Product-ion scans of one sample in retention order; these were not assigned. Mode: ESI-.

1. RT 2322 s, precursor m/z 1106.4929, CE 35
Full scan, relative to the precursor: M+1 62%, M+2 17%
BEGIN PEAKS
1089.471  178
1088.473  356
1063.562  632
1062.501  999
1059.505  267
1058.379  411
1045.626  100
1044.557  178
1043.555  525
1042.515  882
1041.815  64
1025.543  63
1019.492  59
1018.476  145
1015.590  75
1014.456  176
999.693  212
998.497  426
994.441  85
980.423  88
954.444  81
902.374  91
END PEAKS

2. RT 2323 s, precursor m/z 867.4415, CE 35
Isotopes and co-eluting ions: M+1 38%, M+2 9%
BEGIN PEAKS
850.474  304
849.460  999
832.554  70
752.537  512
735.396  68
697.623  45
691.556  63
679.521  29
540.376  79
454.273  240
436.308  121
339.300  317
END PEAKS

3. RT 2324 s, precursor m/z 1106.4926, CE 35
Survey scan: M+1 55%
BEGIN PEAKS
1088.434  344
1076.295  27
1070.576  32
1062.437  999
1058.529  393
1044.396  173
1042.555  883
1040.603  44
1026.205  31
1024.375  66
1018.495  93
1014.564  211
1008.532  26
1001.609  30
1000.426  34
998.547  450
996.530  52
994.518  62
980.500  102
954.458  105
936.452  28
872.595  25
END PEAKS

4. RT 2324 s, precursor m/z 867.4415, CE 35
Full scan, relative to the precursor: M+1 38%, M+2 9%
BEGIN PEAKS
851.444  148
850.473  647
849.492  999
833.572  28
832.678  45
753.527  169
752.489  479
736.532  28
735.567  45
698.606  36
697.461  81
692.553  37
691.434  57
679.505  24
540.427  60
455.247  71
454.294  273
437.325  28
436.327  157
340.390  90
339.262  345
321.240  27
END PEAKS

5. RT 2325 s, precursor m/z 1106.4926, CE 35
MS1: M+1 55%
BEGIN PEAKS
1089.520  202
1088.477  374
1063.580  431
1062.485  999
1059.512  267
1058.432  450
1045.548  75
1044.547  177
1043.528  432
1042.452  830
1025.528  53
1024.562  86
1018.605  105
1015.543  62
1014.546  185
1001.333  52
999.511  177
998.540  336
995.447  57
980.401  81
954.365  72
950.698  55
END PEAKS

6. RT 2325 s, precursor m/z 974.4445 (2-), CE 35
BEGIN PEAKS
1870.876  23
1869.952  43
1296.818  29
1279.618  28
926.758  30
925.768  999
917.546  32
916.852  102
904.854  88
554.248  29
END PEAKS

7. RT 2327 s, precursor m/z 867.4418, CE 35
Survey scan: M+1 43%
BEGIN PEAKS
851.507  126
850.468  713
849.467  999
833.565  31
832.407  89
753.572  202
752.467  515
736.453  36
735.428  54
698.603  22
697.501  78
692.661  24
691.506  53
679.380  45
582.498  22
540.417  68
472.367  27
455.396  53
454.305  244
436.287  206
340.353  77
339.255  372
END PEAKS

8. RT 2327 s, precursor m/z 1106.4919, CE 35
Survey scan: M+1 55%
BEGIN PEAKS
1088.493  355
1076.635  32
1062.508  999
1058.514  395
1044.400  146
1042.550  783
1040.462  55
1026.680  30
1024.568  85
1018.552  88
1014.398  154
1008.163  27
1001.482  44
1000.343  52
998.482  384
996.383  50
994.646  54
980.509  47
957.296  28
954.442  61
890.383  28
858.368  34
END PEAKS

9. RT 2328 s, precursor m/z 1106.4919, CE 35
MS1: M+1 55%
BEGIN PEAKS
1089.547  150
1088.447  418
1063.556  578
1062.490  999
1059.443  250
1058.446  455
1045.553  118
1044.497  162
1043.489  405
1042.496  970
1040.531  54
1025.566  61
1024.519  101
1019.553  73
1018.411  102
1015.453  66
1014.456  157
1000.573  47
999.519  173
998.465  389
996.578  49
994.486  48
END PEAKS

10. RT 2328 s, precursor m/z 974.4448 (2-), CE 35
BEGIN PEAKS
1870.011  31
1297.600  26
1296.620  28
1279.580  52
957.912  21
926.616  46
925.789  999
917.520  44
916.848  99
904.712  89
847.770  25
561.301  23
554.477  32
END PEAKS

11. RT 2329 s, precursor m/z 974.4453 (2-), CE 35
BEGIN PEAKS
1869.933  38
1566.487  22
1438.881  36
1296.850  41
1282.446  26
1279.816  52
943.559  28
935.035  28
925.591  999
916.780  81
908.049  67
904.535  71
896.517  56
883.535  21
730.482  36
554.430  23
END PEAKS

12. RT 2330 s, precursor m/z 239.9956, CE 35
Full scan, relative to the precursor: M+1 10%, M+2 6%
BEGIN PEAKS
159.929  999
END PEAKS

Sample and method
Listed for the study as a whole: food metagenome, blank sample
MS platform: LTQ-FT (Thermo Fisher Scientific)
Sample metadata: food: Liquid milk; organism: food metagenome
Project: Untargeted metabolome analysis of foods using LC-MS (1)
